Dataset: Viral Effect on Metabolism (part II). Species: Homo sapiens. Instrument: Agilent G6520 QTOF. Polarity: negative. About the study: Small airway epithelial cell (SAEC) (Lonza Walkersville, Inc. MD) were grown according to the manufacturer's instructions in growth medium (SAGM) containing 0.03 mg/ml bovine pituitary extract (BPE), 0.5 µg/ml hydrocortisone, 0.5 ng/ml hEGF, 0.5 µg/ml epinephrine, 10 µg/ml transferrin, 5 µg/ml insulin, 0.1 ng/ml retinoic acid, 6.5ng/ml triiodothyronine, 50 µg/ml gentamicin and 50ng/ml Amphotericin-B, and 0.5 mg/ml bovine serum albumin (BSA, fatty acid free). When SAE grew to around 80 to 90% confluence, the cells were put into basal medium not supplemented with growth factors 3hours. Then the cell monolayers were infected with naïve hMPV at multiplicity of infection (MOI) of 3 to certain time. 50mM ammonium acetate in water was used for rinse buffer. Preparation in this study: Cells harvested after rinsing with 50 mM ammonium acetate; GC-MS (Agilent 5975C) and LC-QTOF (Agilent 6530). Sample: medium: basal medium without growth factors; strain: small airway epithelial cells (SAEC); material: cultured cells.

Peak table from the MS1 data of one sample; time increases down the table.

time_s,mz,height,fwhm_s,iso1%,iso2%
738,245.044,3.4e3,13,-,-
738,344.965,2.0e3,23,-,-
738,337.232,1.3e3,49,-,-
739,194.942,2.2e3,39,-,-
739,136.937,1.9e3,71,-,-
739,663.361,1.4e3,91,-,-
739,232.912,1.3e3,17,-,-
739,205.053,1.3e3,27,-,-
739,203.053,1.2e3,15,-,-
739,220.066,1.1e3,66,-,-
739,444.965,1.0e3,29,-,-
739,278.983,1.0e3,10,-,-
740,515.293,2.0e3,102,-,-
740,330.980,1.4e3,68,-,-
740,475.301,1.2e3,16,-,-
740,276.857,1.1e3,8,-,-
740,191.067,1.1e3,13,-,-
741,214.939,3.1e3,57,-,-
741,461.286,1.7e3,76,-,-
741,470.256,1.7e3,72,-,-
741,273.020,1.2e3,12,-,-
742,230.987,2.1e3,127,-,-
742,270.934,1.5e3,5,-,-
742,399.146,1.0e3,16,-,-
743,165.038,2.1e3,10,-,-
743,418.247,1.0e3,27,-,-
744,328.986,1.2e3,6,-,-
744,254.881,1.1e3,12,-,-
744,583.347,9.9e2,54,-,-
745,261.057,1.1e3,82,-,-
745,296.942,1.1e3,10,-,-
745,292.911,1.0e3,5,-,-
746,635.360,1.2e3,20,-,-
747,357.169,2.2e3,12,-,-
747,271.083,1.5e3,76,-,-
747,291.095,1.1e3,14,-,-
748,202.052,1.6e3,29,-,-
748,325.018,1.4e3,69,-,-
748,217.002,1.3e3,10,-,-
749,236.916,1.4e3,34,-,-
749,308.099,1.3e3,12,-,-
749,230.913,1.2e3,31,-,-
749,432.263,1.1e3,95,-,-
750,204.963,1.9e3,8,-,-
750,661.368,9.9e2,47,-,-
751,94.981,2.6e3,89,-,-
751,334.142,1.1e3,9,-,-
752,503.276,1.3e3,49,44,73
752,380.977,1.1e3,37,-,-
753,270.929,1.5e3,13,-,-
753,357.219,1.2e3,11,-,-
753,238.901,1.2e3,14,-,-
754,487.282,3.4e3,91,43,-
754,582.369,1.9e3,62,-,-
754,470.253,1.8e3,43,-,-
754,232.916,1.2e3,28,-,-
755,472.250,1.3e3,25,-,-
755,192.069,1.2e3,56,-,-
755,365.235,1.1e3,21,-,-
756,274.053,1.6e3,39,-,-
756,513.295,1.3e3,48,-,-
756,199.170,1.2e3,46,-,-
756,248.044,1.1e3,24,-,-
757,201.026,3.4e3,39,-,-
757,511.322,2.3e3,61,-,-
757,180.998,2.2e3,12,-,-
757,517.284,1.3e3,90,-,-
757,635.357,1.2e3,98,-,-
757,345.087,1.2e3,45,-,-
757,531.289,1.2e3,13,-,-
757,494.298,1.1e3,74,-,-
758,502.257,1.0e3,34,-,-
759,210.914,1.5e3,45,-,-
759,531.280,1.3e3,14,-,-
759,444.244,1.1e3,62,-,-
759,262.874,1.1e3,17,-,-
759,236.992,1.1e3,22,-,-
759,192.904,1.0e3,12,-,-
760,174.955,9.9e2,13,-,-
760,159.008,9.8e2,8,-,-
761,513.291,1.4e3,21,-,-
761,663.351,1.2e3,38,-,-
761,529.286,1.1e3,70,-,-
762,489.280,2.7e3,94,-,-
762,273.030,1.5e3,4,-,-
762,253.070,1.1e3,25,-,-
763,206.913,1.7e3,32,-,-
763,366.843,1.5e3,38,-,-
763,432.813,1.5e3,26,-,-
764,244.905,3.5e3,32,-,-
764,473.283,1.9e3,48,-,-
764,165.021,1.4e3,41,-,-
764,583.340,1.1e3,11,-,-
765,342.826,2.6e3,11,-,-
765,276.854,2.0e3,33,-,-
765,382.817,1.8e3,28,-,-
765,262.877,1.3e3,26,-,-
765,446.247,1.0e3,6,-,-
765,185.153,9.8e2,26,-,-
766,260.879,3.6e3,31,-,-
766,358.798,1.2e3,11,-,-
766,475.297,1.2e3,15,-,-
767,310.876,3.4e3,34,-,-
767,342.825,2.8e3,30,-,-
767,114.926,1.8e3,56,-,-
767,448.789,1.4e3,29,-,-
767,271.004,1.2e3,8,-,-
767,261.126,1.0e3,31,-,-
767,328.854,9.9e2,14,-,-
768,414.253,1.4e3,118,-,-
768,357.170,1.1e3,26,-,-
768,258.921,1.1e3,48,-,-
768,278.852,1.0e3,18,-,-
769,472.257,1.2e3,10,-,-
769,159.013,1.1e3,15,-,-
770,132.937,2.7e3,66,-,-
770,130.994,1.1e3,31,-,-
770,448.266,1.1e3,38,-,-
771,222.887,2.2e3,21,-,-
772,202.054,1.9e3,34,-,-
772,476.332,1.6e3,28,-,-
772,140.940,1.4e3,30,-,-
772,391.246,1.3e3,73,-,-
772,294.901,1.2e3,21,-,-
773,236.861,3.1e3,31,-,-
774,390.252,2.6e3,62,-,-
774,304.169,1.5e3,33,-,-
775,447.272,2.3e3,60,-,-
775,285.044,2.2e3,43,-,-
775,432.265,1.3e3,29,-,-
775,475.301,1.1e3,10,-,-
775,116.998,9.8e2,9,-,-
776,471.262,1.2e3,101,-,-
776,261.125,1.0e3,14,-,-
777,488.283,1.9e3,32,-,-
777,230.989,1.8e3,40,-,-
777,180.993,1.6e3,25,-,-
778,233.046,3.3e3,35,-,-
778,461.283,2.4e3,68,-,-
778,514.298,2.0e3,57,-,-
778,334.142,1.0e3,15,-,-
779,459.310,2.5e3,72,-,-
779,474.273,1.1e3,16,-,-
779,347.210,1.1e3,31,-,-
779,365.234,9.9e2,16,-,-
780,515.288,1.5e3,10,-,-
780,82.975,1.5e3,30,-,-
780,220.064,1.4e3,41,-,-
780,291.100,1.3e3,27,-,-
780,591.334,1.3e3,80,-,-
780,513.291,1.1e3,11,-,-
780,358.798,1.0e3,16,-,-
781,280.983,1.7e3,17,-,-
781,448.267,1.4e3,16,-,-
781,132.995,1.0e3,40,-,-
781,253.070,9.8e2,27,-,-
782,193.054,2.2e3,85,-,-
782,205.052,1.3e3,37,-,-
782,72.970,1.0e3,28,-,-
783,60.994,1.5e3,32,-,-
783,599.379,1.4e3,95,-,-
783,61.989,1.1e3,71,-,-
784,249.022,3.2e3,13,-,-
784,607.383,2.1e3,131,44,-
784,209.068,1.3e3,16,-,-
784,156.989,1.3e3,11,-,-
784,275.105,1.2e3,29,-,-
784,391.251,1.1e3,13,-,-
784,583.347,1.0e3,25,-,-
785,253.020,2.3e3,64,-,-
785,285.042,1.9e3,14,-,-
786,475.298,1.3e3,14,-,-
786,345.087,1.1e3,8,-,-
787,434.296,3.1e3,71,-,-
787,417.269,1.4e3,30,-,-
787,347.209,1.0e3,11,-,-
788,209.978,2.7e3,7,-,-
788,275.950,2.2e3,7,-,-
788,435.284,1.7e3,55,-,-
788,325.014,1.3e3,15,-,-
788,259.976,1.2e3,7,-,-
789,194.004,1.6e3,7,-,-
790,287.048,1.4e3,9,-,-
791,115.004,2.1e3,6,-,-
791,345.025,1.3e3,5,-,-
791,155.012,9.7e2,8,-,-
792,305.940,3.4e3,19,-,-
792,273.992,2.8e3,19,-,-
792,361.003,2.0e3,7,-,-
792,345.931,1.8e3,9,-,-
792,329.958,1.6e3,22,-,-
792,411.902,1.1e3,8,-,-
792,330.978,1.1e3,22,-,-
793,339.025,2.9e3,6,-,-
793,323.047,2.6e3,7,-,-
793,266.003,2.1e3,16,-,-
793,530.035,1.2e3,5,-,-
793,88.041,1.1e3,11,-,-
793,496.954,1.0e3,15,-,-
794,430.984,1.5e3,13,-,-
